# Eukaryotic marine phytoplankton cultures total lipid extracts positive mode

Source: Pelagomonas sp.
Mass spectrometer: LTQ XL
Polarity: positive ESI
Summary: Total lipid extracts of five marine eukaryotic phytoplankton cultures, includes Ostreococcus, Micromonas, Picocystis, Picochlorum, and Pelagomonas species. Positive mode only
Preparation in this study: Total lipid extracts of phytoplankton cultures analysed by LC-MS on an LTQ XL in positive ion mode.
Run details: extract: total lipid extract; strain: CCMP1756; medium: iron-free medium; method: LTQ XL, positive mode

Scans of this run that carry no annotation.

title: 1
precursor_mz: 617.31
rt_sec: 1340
      Mass  Abund [%]
=====================
  573.3719         35
  529.4327         33
  511.0812          5
  491.3340         40
  485.3737          9
  441.2606          8
  425.1549          4
  403.2947         10
  359.2747          6
  353.1971          7
  335.1799         58
  317.2764         12
  309.1473         11
  299.2096         16
  291.2757        100
  279.1985         11
  273.2796         12
  265.1044         11
  253.0224          4
  247.2477         25
  235.0688         21
  221.0910          9
  219.0107          7
  217.0653          5
  211.0105          6
  191.1331          4
  176.9953         15
  174.9768          5

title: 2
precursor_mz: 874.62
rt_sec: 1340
      Mass  Abund [%]
=====================
  810.6069          5
  565.4393          9
  564.3874         45
  563.4124         33
  562.3962         71
  547.5499         14
  546.3928         47
  545.3839         49
  544.3608        100
  502.4802          9
  501.5150          9
  500.4316         17
  482.4030          5
  252.0996         11

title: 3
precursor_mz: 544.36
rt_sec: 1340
      Mass  Abund [%]
=====================
  501.4487         34
  500.4374        100
  483.4413          9
  482.4671         25
  234.0629         17
  216.1638          5

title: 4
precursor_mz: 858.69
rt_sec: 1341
      Mass  Abund [%]
=====================
  549.5094         22
  548.4911         95
  547.5508         27
  546.4344         37
  531.4794         25
  530.3894        100
  529.3243         33
  528.4124         72
  236.1802          9

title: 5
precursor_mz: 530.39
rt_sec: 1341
      Mass  Abund [%]
=====================
  487.5577         21
  486.4063        100
  485.3862         37
  444.4562         10
  443.3375         33
  442.2496         11
  218.2345          4
  200.0291         39
  162.1009         10
  145.1151         10
  144.0562         51

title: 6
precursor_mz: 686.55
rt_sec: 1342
      Mass  Abund [%]
=====================
  670.4240         20
  669.3604        100
  459.2557         10
  430.0862          6
  429.0553          4
  343.1235          7
  299.2957          4

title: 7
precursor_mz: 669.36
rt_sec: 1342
      Mass  Abund [%]
=====================
  641.2828          9
  625.3711         28
  581.4356         30
  537.4384         11
  493.4605         11
  475.2026          4
  459.3275        100
  449.4517         12
  441.1318         10
  431.1973          5
  415.2770         13
  405.2525          4
  397.0925         15
  386.8459          4
  371.2067          5
  353.1722         17
  343.1304         75
  327.2664          5
  311.3858          5
  309.2353         21
  299.0813         48
  265.1414         27
  255.2911         14
  221.1155         28

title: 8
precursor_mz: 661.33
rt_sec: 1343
      Mass  Abund [%]
=====================
  643.2562         12
  617.4828         20
  605.3365         20
  573.2402         12
  555.3585         18
  535.1981         15
  529.3719          6
  511.3619          8
  485.4468          6
  469.3320         14
  467.4418          8
  423.3590         11
  397.3430          5
  380.9307          9
  361.2950          9
  353.2040          8
  335.1867         26
  319.3039         15
  317.1991          5
  309.1392         11
  299.2936          9
  291.3155        100
  265.1505         10
  255.1064         11
  235.1626         10
  221.0894          8
  193.2102          5
  191.1671          5

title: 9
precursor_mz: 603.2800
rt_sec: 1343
      Mass  Abund [%]
=====================
  585.1994          6
  559.3312         25
  515.3295         24
  491.2138         82
  447.1451         11
  403.3027         20
  365.0317          6
  353.2650          7
  321.0873         56
  315.2845          7
  309.1565         13
  303.1622         12
  299.2314         14
  297.1057          8
  279.1122         13
  277.2306        100
  275.3242         10
  265.0583         10
  261.2350          6
  259.1754          6
  255.2361          7
  235.0330         13
  233.1793         23
  221.1437         10
  211.0844          8
  191.0985          6
  177.0028         12
  175.0681          8

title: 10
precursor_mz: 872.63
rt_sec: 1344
      Mass  Abund [%]
=====================
  810.6512          6
  563.4160         23
  562.4372         84
  545.3967         29
  544.4042        100
  501.4904          5
  500.4284         18
  482.4029          4
  252.1922          6

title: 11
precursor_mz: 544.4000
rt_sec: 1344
      Mass  Abund [%]
=====================
  501.4440         25
  500.4077        100
  483.4498          5
  482.3693         21
  234.0801         16
  216.1278          4

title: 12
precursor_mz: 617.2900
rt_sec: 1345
      Mass  Abund [%]
=====================
  573.3715         35
  529.2881         36
  491.2610         52
  485.1630          5
  447.2864          5
  441.3802          6
  403.1936         10
  397.2513          7
  359.2980          6
  335.1746         52
  323.2532          9
  317.2552         19
  309.1763         14
  305.1855          5
  299.2399         16
  297.1552          5
  291.3195        100
  289.3006          8
  279.1090         14
  273.3231          5
  265.1323         14
  247.3089         26
  235.0352         16
  221.1351         14
  217.2392          5
  191.0703          9
  177.0866         11
  173.1303          5
